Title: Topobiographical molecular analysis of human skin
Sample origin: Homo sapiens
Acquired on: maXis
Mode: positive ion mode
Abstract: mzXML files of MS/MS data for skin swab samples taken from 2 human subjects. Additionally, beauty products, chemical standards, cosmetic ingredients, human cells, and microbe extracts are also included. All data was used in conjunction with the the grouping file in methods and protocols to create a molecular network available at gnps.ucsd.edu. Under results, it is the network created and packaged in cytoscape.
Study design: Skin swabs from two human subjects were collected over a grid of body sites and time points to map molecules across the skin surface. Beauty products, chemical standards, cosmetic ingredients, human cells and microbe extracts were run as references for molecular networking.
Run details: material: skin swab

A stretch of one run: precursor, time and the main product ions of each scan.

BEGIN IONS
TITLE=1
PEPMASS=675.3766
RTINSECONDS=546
116.080 12
149.089 10
178.059 10
239.086 13
239.142 10
243.118 11
258.104 12
272.187 10
281.243 9
283.261 23
327.067 10
337.104 32
365.134 62
369.331 12
419.328 10
439.204 11
541.897 12
550.410 11
555.422 30
556.423 19
572.415 9
577.045 10
659.508 12
671.496 11
672.483 12
673.505 13
673.595 13
675.374 100
END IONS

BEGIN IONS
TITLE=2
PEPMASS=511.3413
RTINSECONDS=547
107.086 5
123.116 7
133.086 6
157.088 6
186.982 6
207.143 7
215.782 6
236.242 7
246.863 6
256.262 14
259.918 6
284.297 11
297.295 6
321.273 6
329.919 6
355.168 7
393.366 6
466.391 7
473.466 6
490.457 13
491.251 7
491.475 9
493.218 8
496.480 6
508.410 6
508.543 38
509.547 25
511.339 100
END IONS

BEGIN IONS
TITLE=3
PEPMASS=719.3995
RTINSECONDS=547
107.086 6
121.027 4
141.108 9
147.063 5
148.984 5
149.020 5
173.137 4
177.044 4
194.914 5
195.059 4
196.104 5
225.168 4
251.171 5
265.104 6
281.233 4
283.265 7
308.144 7
468.342 4
548.435 8
575.441 4
599.450 36
600.449 7
601.457 8
649.466 7
715.454 5
716.419 5
717.523 7
719.397 100
END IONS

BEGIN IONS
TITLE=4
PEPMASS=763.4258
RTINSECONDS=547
102.086 5
109.104 4
112.123 5
119.084 6
129.084 4
142.945 5
163.076 5
164.080 8
184.079 5
200.168 5
250.963 4
283.108 7
283.267 5
365.135 71
366.138 13
373.322 5
402.988 4
419.310 7
423.342 100
424.348 17
425.350 4
627.446 6
643.472 33
644.496 11
645.501 5
761.574 14
761.627 5
763.421 88
END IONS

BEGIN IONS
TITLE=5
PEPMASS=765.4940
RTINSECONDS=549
212.984 3
221.161 3
239.080 3
243.113 3
249.190 3
255.232 3
266.256 4
268.988 3
283.265 9
284.266 4
297.251 4
314.258 3
354.086 3
365.135 100
366.137 35
416.089 3
421.309 3
423.345 74
424.348 19
425.353 5
441.332 4
450.353 5
643.473 27
644.484 11
715.550 3
762.654 4
763.423 75
763.595 5
END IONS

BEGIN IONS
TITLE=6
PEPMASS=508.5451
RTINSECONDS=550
95.085 8
105.034 5
112.123 5
147.116 4
149.058 16
150.061 5
163.076 18
181.121 5
209.154 5
251.262 4
256.263 12
257.264 9
263.263 5
269.256 5
279.256 5
284.292 9
285.309 4
286.291 4
309.277 18
309.316 4
314.311 5
323.301 8
337.099 5
465.385 4
473.456 5
490.460 12
492.459 4
508.543 100
END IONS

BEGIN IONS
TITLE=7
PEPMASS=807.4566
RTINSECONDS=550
97.102 7
109.064 12
141.118 8
167.092 6
237.218 7
250.176 7
269.246 7
269.279 6
283.260 34
284.256 7
309.283 7
365.135 10
405.258 7
409.211 7
436.322 6
463.266 11
470.812 7
534.461 6
588.884 7
643.487 7
644.111 7
687.498 23
688.498 16
707.504 8
802.153 7
804.657 6
805.575 8
807.449 100
END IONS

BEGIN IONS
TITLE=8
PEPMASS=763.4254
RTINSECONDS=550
95.084 9
99.047 6
100.085 6
111.046 5
133.086 6
143.107 5
175.131 5
195.061 7
239.087 8
266.824 6
271.259 5
279.226 6
283.265 9
350.302 7
365.130 15
384.266 5
419.235 5
423.343 11
433.373 5
455.361 7
643.474 26
644.481 7
721.023 5
759.523 5
760.630 5
761.053 6
761.421 8
763.424 100
END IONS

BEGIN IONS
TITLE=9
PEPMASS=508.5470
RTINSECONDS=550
105.032 8
106.039 3
107.090 2
109.098 3
113.056 3
121.106 2
123.080 3
146.993 3
149.062 5
156.098 3
163.076 33
164.078 7
237.216 4
238.263 3
256.265 5
269.244 5
274.271 3
284.291 4
309.129 3
309.278 35
310.282 9
311.283 6
381.336 3
390.984 3
465.381 4
470.355 3
490.465 10
508.544 100
END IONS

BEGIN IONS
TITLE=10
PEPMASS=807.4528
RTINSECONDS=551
101.058 9
117.096 11
135.113 9
142.111 9
174.101 9
192.940 11
219.207 8
233.182 14
249.152 9
255.234 9
283.268 33
284.281 9
287.146 9
290.244 9
295.850 11
298.737 9
310.286 10
312.133 9
313.173 9
347.276 10
365.138 24
366.125 11
426.324 9
572.478 9
687.498 22
707.516 19
805.677 11
807.453 100
END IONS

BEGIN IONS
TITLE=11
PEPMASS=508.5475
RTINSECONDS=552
105.068 4
111.046 3
116.108 4
120.992 4
163.073 10
164.078 3
208.889 3
216.897 3
244.239 3
247.222 3
253.224 3
256.264 5
263.728 3
269.247 8
281.250 4
283.174 4
284.294 8
285.303 8
288.046 4
309.273 16
311.315 4
340.359 4
365.133 3
367.429 4
465.381 7
493.450 4
505.388 5
508.543 100
END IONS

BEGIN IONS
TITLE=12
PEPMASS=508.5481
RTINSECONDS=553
97.066 4
102.091 3
105.032 3
116.108 3
121.066 3
133.096 3
146.069 4
159.159 3
161.094 3
163.076 9
163.145 3
198.218 3
207.140 3
250.268 3
256.264 12
284.294 5
306.259 3
309.275 10
310.284 5
327.252 4
330.306 3
399.745 3
459.674 3
465.348 3
505.332 3
505.392 4
506.415 4
508.545 100
END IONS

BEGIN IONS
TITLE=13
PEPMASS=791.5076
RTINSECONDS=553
95.086 7
105.067 7
116.082 7
130.076 7
147.114 7
173.155 7
199.151 7
201.205 6
219.216 8
250.101 6
267.232 7
279.241 12
281.243 6
317.081 7
365.133 100
365.807 9
366.141 28
381.170 7
449.359 96
450.367 50
504.302 7
531.950 7
606.413 6
623.269 6
628.961 7
666.959 8
770.606 6
788.550 9
END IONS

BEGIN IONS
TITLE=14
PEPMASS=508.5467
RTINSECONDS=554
102.092 4
105.071 3
116.106 3
123.072 3
163.076 5
197.052 3
211.178 3
228.168 3
249.215 3
251.206 2
255.031 3
256.260 10
257.290 4
268.255 3
279.226 3
282.963 3
284.297 9
298.174 3
309.295 4
311.312 3
337.864 3
341.358 3
371.419 3
377.305 3
385.366 3
472.427 3
506.421 6
508.544 100
END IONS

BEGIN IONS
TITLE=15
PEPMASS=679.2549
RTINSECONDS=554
134.098 6
141.116 7
195.137 7
255.234 9
269.247 9
283.263 39
284.265 15
327.071 8
337.106 90
338.109 25
365.137 100
366.138 25
383.139 15
384.143 7
429.073 7
439.206 13
440.205 7
443.847 8
470.355 7
495.262 10
511.383 6
663.455 15
664.457 8
665.465 7
676.612 10
677.472 7
677.512 7
677.607 15
END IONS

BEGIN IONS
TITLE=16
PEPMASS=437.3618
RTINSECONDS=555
112.069 8
133.089 8
149.061 9
155.138 8
196.026 7
223.146 10
243.196 7
281.046 10
337.099 9
353.163 7
354.172 7
367.193 9
367.322 8
389.322 7
390.237 9
392.348 7
421.353 8
434.374 8
435.190 11
435.350 5
435.380 12
437.361 100
END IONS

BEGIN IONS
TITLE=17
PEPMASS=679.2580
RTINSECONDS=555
173.155 6
219.143 6
241.217 14
265.199 7
269.241 12
283.262 25
284.273 10
297.285 6
322.907 6
337.103 60
338.115 21
365.133 100
365.773 7
366.140 29
367.134 7
439.206 8
495.271 10
543.407 7
549.916 7
663.452 14
664.465 14
675.600 9
676.488 11
676.529 9
676.611 17
677.473 11
677.513 7
677.603 28
END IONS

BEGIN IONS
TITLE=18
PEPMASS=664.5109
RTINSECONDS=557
115.112 8
117.094 15
139.113 8
173.154 15
179.117 8
231.200 11
239.127 9
269.245 28
270.245 18
272.699 8
365.144 10
369.261 15
419.343 8
446.654 9
495.267 8
530.291 10
655.990 26
656.492 19
656.527 15
659.001 12
661.483 13
661.501 13
661.557 14
661.574 15
662.520 15
662.580 29
662.842 9
664.510 100
END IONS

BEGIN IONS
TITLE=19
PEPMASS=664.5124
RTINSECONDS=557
115.111 4
117.093 6
131.089 3
173.155 8
212.179 3
231.192 4
269.246 14
270.251 5
295.225 3
299.250 3
301.241 3
309.278 4
328.765 3
359.940 3
495.262 4
577.432 4
598.316 3
655.996 11
656.496 13
656.991 7
657.513 4
658.981 6
661.524 4
661.590 8
661.826 5
662.477 6
662.591 8
664.508 100
END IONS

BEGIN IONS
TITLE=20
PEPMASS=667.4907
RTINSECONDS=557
115.112 6
134.118 5
157.126 5
173.153 25
175.133 6
231.201 7
233.174 7
243.165 5
299.242 5
309.280 9
339.293 5
356.781 5
405.322 5
622.431 5
655.989 9
656.515 7
657.004 8
657.993 9
658.120 5
658.480 12
658.969 7
664.508 100
665.012 77
665.520 36
665.922 5
667.490 67
END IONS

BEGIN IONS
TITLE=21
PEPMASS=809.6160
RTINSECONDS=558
115.110 18
117.087 8
151.147 8
159.149 7
173.152 23
174.154 7
185.160 8
233.176 16
249.215 9
266.129 8
270.219 8
271.243 8
281.247 17
282.251 12
283.262 15
284.271 8
337.104 31
365.148 10
369.270 8
499.337 79
500.342 23
602.448 8
778.608 8
806.669 19
806.856 8
807.537 14
807.676 20
809.617 100
END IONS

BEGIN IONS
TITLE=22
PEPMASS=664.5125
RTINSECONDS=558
115.111 6
117.090 8
173.152 6
175.133 3
231.197 5
233.174 4
261.208 2
269.246 5
269.726 2
270.258 4
272.200 2
298.737 4
347.283 2
482.860 2
519.118 2
656.000 16
656.492 19
657.003 12
657.594 2
657.880 3
658.472 5
658.982 6
661.516 3
661.585 4
662.510 3
662.588 12
664.510 100
END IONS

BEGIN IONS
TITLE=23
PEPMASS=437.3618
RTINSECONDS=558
125.096 2
163.073 2
163.132 2
166.109 2
195.119 2
225.830 2
226.961 2
239.149 1
297.288 2
298.284 2
299.281 3
373.372 2
391.343 1
400.115 2
403.391 3
419.344 2
421.368 1
422.368 1
434.361 2
435.337 1
435.375 1
437.359 100
END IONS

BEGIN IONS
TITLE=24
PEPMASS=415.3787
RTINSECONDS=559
97.064 8
135.117 6
137.138 9
163.129 6
283.262 18
297.277 100
298.281 17
399.216 7
412.428 9
413.268 8
413.307 8
413.428 5
END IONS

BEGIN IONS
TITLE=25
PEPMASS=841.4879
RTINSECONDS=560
134.068 4
152.080 4
165.919 3
185.888 3
269.237 3
299.239 3
303.059 3
307.147 3
331.985 3
335.741 4
345.241 5
365.134 100
365.196 5
366.139 32
367.138 6
391.263 3
423.369 4
486.186 3
499.341 57
500.343 37
501.343 7
502.357 4
519.553 3
526.359 3
559.394 4
589.487 3
784.895 4
839.634 7
END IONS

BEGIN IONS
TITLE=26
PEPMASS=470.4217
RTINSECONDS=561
99.041 15
109.100 8
135.117 9
145.121 21
151.096 8
163.134 12
164.136 8
175.008 9
184.176 8
191.179 8
207.209 7
208.215 9
273.260 24
274.261 13
291.266 32
292.271 14
335.294 100
336.297 17
337.309 10
338.315 8
397.324 7
435.313 7
450.444 7
452.362 7
455.335 7
467.366 8
468.381 7
468.442 8
END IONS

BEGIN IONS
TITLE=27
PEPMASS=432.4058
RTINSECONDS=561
105.032 5
107.069 6
145.119 6
149.018 5
157.093 8
157.118 5
163.132 5
177.086 7
179.005 5
185.154 9
195.042 8
195.128 6
231.060 6
233.114 6
239.234 6
245.011 7
297.279 100
298.283 25
299.276 4
312.298 6
323.143 5
365.134 6
365.161 6
411.164 6
415.257 5
415.376 9
416.377 5
END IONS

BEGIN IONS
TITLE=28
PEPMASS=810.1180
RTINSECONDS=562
115.111 13
117.092 13
118.094 5
173.154 14
174.158 7
175.130 6
176.138 4
231.191 10
233.173 10
239.228 4
281.249 20
282.255 6
283.262 23
284.266 9
291.122 4
307.267 5
337.103 5
356.774 4
365.130 6
371.267 4
413.303 4
485.336 4
499.335 16
801.099 6
801.634 7
806.666 10
807.669 9
810.112 100
END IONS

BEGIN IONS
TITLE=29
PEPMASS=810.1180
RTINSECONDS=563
115.112 21
117.090 8
126.137 5
159.135 7
173.152 17
174.153 5
182.200 5
231.200 12
233.178 10
234.172 6
281.248 26
283.264 34
284.265 16
311.937 5
365.130 7
367.268 7
427.307 5
429.286 6
643.455 5
719.453 5
795.546 5
801.105 11
801.608 6
802.114 5
806.673 13
807.582 7
807.660 11
810.114 100
END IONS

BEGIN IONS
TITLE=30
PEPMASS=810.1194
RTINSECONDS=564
115.111 15
117.090 12
173.154 59
175.132 20
231.195 17
233.175 12
234.174 8
281.246 30
282.254 12
283.261 57
284.269 16
289.232 10
298.733 8
307.262 10
311.227 8
365.134 42
366.141 14
369.258 8
387.281 14
429.277 8
441.320 8
482.380 9
775.599 8
801.153 14
806.672 17
807.579 9
807.663 21
810.113 100
END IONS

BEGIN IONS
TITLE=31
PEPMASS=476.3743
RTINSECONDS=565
97.101 5
105.035 8
106.035 4
109.101 5
138.101 4
149.137 4
176.024 5
177.090 100
178.093 7
198.181 4
226.198 4
244.227 5
277.145 3
283.033 5
283.288 6
288.198 4
297.091 4
305.244 4
320.859 4
321.968 4
337.308 51
338.313 22
339.314 4
474.186 4
END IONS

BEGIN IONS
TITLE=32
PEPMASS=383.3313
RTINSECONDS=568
121.099 7
133.086 7
141.117 7
172.100 7
195.120 7
201.160 7
267.162 8
293.212 7
381.113 13
381.220 10
381.320 7
383.330 100
END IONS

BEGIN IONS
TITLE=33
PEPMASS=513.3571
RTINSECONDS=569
91.056 4
105.036 4
138.134 3
176.119 4
179.180 3
195.142 4
197.122 4
225.150 4
226.941 5
231.199 3
243.941 4
253.209 5
254.230 3
264.157 5
268.229 4
271.240 3
272.272 4
294.972 4
301.210 4
312.283 3
322.864 4
323.287 4
378.202 4
411.946 3
451.795 3
476.437 4
479.420 4
513.354 100
END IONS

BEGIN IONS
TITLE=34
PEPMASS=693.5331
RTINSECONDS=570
108.090 9
115.110 16
117.090 23
146.100 10
151.076 9
173.153 10
174.152 19
179.109 8
255.232 100
256.237 13
257.239 11
263.244 8
290.232 9
296.158 8
297.282 11
309.274 11
337.117 8
353.219 8
381.109 10
607.495 8
685.008 23
688.007 8
690.524 11
690.636 9
691.035 11
691.412 12
691.508 14
693.529 94
END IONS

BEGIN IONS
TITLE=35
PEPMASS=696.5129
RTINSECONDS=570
115.111 7
117.093 6
135.004 6
135.122 5
145.117 5
163.076 5
173.153 11
175.134 7
233.175 6
255.232 30
256.230 6
289.238 8
309.274 8
328.257 6
369.259 6
561.397 9
567.310 8
679.446 6
685.016 8
685.519 16
686.013 6
693.530 100
693.613 14
694.032 59
694.533 46
694.604 9
694.976 7
696.510 59
END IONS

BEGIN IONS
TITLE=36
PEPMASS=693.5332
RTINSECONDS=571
115.110 13
117.088 5
159.139 4
173.154 6
175.129 6
214.155 4
231.193 8
255.232 40
256.238 5
269.727 4
281.248 6
297.276 5
298.737 9
309.275 5
327.763 4
544.400 4
545.430 4
627.974 4
646.516 4
685.006 16
685.518 8
687.498 11
690.109 4
691.439 5
691.495 8
691.597 6
693.529 100
END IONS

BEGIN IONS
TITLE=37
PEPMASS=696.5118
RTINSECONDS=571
115.111 11
117.089 7
173.153 11
175.136 4
218.202 4
231.189 7
255.232 11
256.234 7
327.757 6
356.785 4
357.293 4
363.241 4
371.238 4
429.286 6
529.440 4
603.391 4
680.474 4
685.013 12
685.511 5
687.488 4
692.598 6
693.528 100
694.030 68
694.529 41
694.615 4
694.703 5
694.842 4
696.508 44
END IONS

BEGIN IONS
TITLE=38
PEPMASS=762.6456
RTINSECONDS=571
107.082 8
119.086 7
165.096 7
214.156 8
219.207 9
245.224 7
281.247 29
283.264 11
284.276 7
300.062 7
301.072 7
307.266 7
309.277 7
371.860 7
421.236 7
449.343 7
487.367 8
489.353 7
509.428 8
541.425 7
565.418 7
639.321 7
693.599 7
759.451 17
759.514 7
760.521 15
760.616 12
762.644 100
END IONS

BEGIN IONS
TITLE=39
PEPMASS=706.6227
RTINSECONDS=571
97.102 5
121.108 6
141.111 5
196.063 5
231.193 5
236.153 5
251.159 6
255.239 12
256.235 7
267.228 11
269.244 10
281.246 8
283.264 15
284.265 8
309.276 9
321.226 7
345.204 5
365.136 100
365.214 5
366.139 26
405.298 5
459.537 5
660.382 5
702.623 5
703.534 6
704.478 5
704.612 18
706.617 26
END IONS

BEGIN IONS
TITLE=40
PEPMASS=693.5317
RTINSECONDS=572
115.113 3
117.091 5
173.155 15
214.163 2
231.198 2
233.175 4
234.185 2
255.232 21
256.235 5
311.294 3
313.197 2
327.762 3
371.248 3
685.020 5
685.512 4
686.009 4
687.506 2
690.452 2
690.503 2
691.463 2
691.540 4
693.530 100
END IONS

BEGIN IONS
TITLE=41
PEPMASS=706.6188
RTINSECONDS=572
105.036 6
116.084 7
147.116 8
173.150 8
185.116 7
193.161 6
231.072 6
231.196 8
255.232 14
257.252 6
282.826 6
283.266 14
284.268 10
299.924 6
301.220 9
309.279 15
309.322 6
311.276 7
365.135 100
366.138 36
367.146 10
446.124 7
703.512 8
703.849 6
703.992 7
704.513 7
704.610 15
706.622 36
END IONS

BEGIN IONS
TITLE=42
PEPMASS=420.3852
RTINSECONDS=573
96.078 7
127.055 7
129.992 7
135.067 8
141.110 8
167.996 7
171.137 14
184.884 8
194.160 7
201.118 7
227.198 9
250.895 8
252.904 7
262.219 7
263.254 7
264.266 7
265.287 8
282.315 9
283.264 19
290.282 9
337.108 22
354.281 8
377.327 11
390.370 24
401.214 7
417.206 14
418.195 12
420.382 100
END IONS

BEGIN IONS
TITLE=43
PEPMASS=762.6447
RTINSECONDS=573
95.086 11
111.080 10
121.101 10
123.119 9
134.993 10
135.110 9
147.121 17
181.198 10
201.121 9
225.156 9
227.192 10
269.197 11
281.248 48
282.261 9
283.259 77
284.270 20
307.265 11
310.281 9
311.063 11
311.262 9
311.301 11
469.290 11
540.422 11
591.241 10
675.429 12
759.540 14
760.534 10
762.646 100
END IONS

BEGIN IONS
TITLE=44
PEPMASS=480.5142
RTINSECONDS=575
107.964 7
112.090 8
127.043 8
141.114 36
178.992 7
183.104 7
199.003 11
202.061 8
239.148 8
243.949 10
254.215 8
256.259 7
259.095 7
265.958 8
277.915 7
283.182 7
300.055 7
311.775 7
315.889 7
372.094 7
379.367 7
384.379 8
398.891 9
435.370 22
437.095 9
478.419 12
478.467 8
480.511 100
END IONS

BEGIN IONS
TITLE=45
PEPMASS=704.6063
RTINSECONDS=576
97.102 7
107.088 6
133.096 7
143.107 6
163.085 6
176.138 6
184.898 7
197.254 6
226.965 6
242.196 6
253.216 8
267.235 6
280.184 14
281.251 25
284.209 7
309.275 18
310.294 10
365.136 100
366.142 15
374.080 6
405.375 7
421.351 7
688.590 9
701.541 9
702.472 6
702.512 14
702.623 13
704.603 53
END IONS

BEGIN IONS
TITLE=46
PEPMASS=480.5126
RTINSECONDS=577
98.070 4
102.089 5
107.088 4
112.086 6
119.084 5
139.082 4
141.110 26
155.081 4
203.096 4
206.083 4
226.216 4
226.950 4
229.235 4
239.148 4
242.899 4
243.948 5
256.259 8
265.245 5
283.174 5
300.296 4
308.892 5
337.110 4
368.257 4
372.021 4
392.661 4
436.354 4
437.357 4
480.514 100
END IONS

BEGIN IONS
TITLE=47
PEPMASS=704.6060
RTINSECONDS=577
99.043 7
113.090 6
121.099 6
135.119 6
191.185 6
233.181 6
237.224 9
243.104 7
249.988 6
252.168 6
253.216 10
275.158 7
281.248 19
282.246 14
287.281 6
301.213 6
309.279 33
365.134 100
366.134 22
367.152 8
371.093 7
408.748 8
411.487 8
663.482 6
701.598 6
702.046 7
702.618 18
704.600 97
END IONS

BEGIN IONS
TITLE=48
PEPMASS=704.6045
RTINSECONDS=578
105.034 9
111.115 6
121.104 6
135.114 6
141.114 13
167.146 5
177.110 6
183.101 6
185.143 6
199.098 6
214.147 6
233.177 7
253.219 8
268.245 6
272.198 11
281.247 25
282.256 7
309.277 10
310.280 9
365.136 100
366.137 22
366.196 5
431.083 6
539.900 6
594.437 6
619.429 6
702.608 22
704.601 57
END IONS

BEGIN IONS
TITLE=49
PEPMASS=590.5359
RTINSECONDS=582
105.069 8
107.086 9
109.099 9
110.101 9
141.113 9
157.116 9
199.168 9
227.202 28
241.215 9
255.230 100
256.236 43
268.265 8
282.261 8
283.261 41
284.267 12
285.266 10
309.245 9
333.197 8
333.313 8
366.161 8
387.317 10
435.160 10
442.897 8
548.314 8
571.527 11
573.521 14
588.544 17
590.533 42
END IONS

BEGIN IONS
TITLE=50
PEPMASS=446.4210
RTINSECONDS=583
107.965 12
109.108 9
121.062 8
135.113 8
149.030 6
163.134 8
226.956 7
241.995 9
266.074 8
286.281 6
298.284 6
304.983 9
311.296 100
312.031 6
312.296 28
322.090 9
337.172 6
362.249 7
365.138 12
398.351 7
429.360 10
429.402 18
430.384 5
443.332 6
444.302 8
END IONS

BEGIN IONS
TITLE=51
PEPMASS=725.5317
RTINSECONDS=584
115.112 9
117.089 21
156.101 7
160.164 8
173.153 13
177.142 8
217.952 7
233.175 10
243.168 7
290.231 8
311.241 7
337.100 7
365.142 9
381.240 7
543.401 11
579.723 7
685.432 11
714.051 14
714.543 11
717.018 11
721.634 8
722.550 92
723.052 100
723.177 14
723.575 94
725.535 58
END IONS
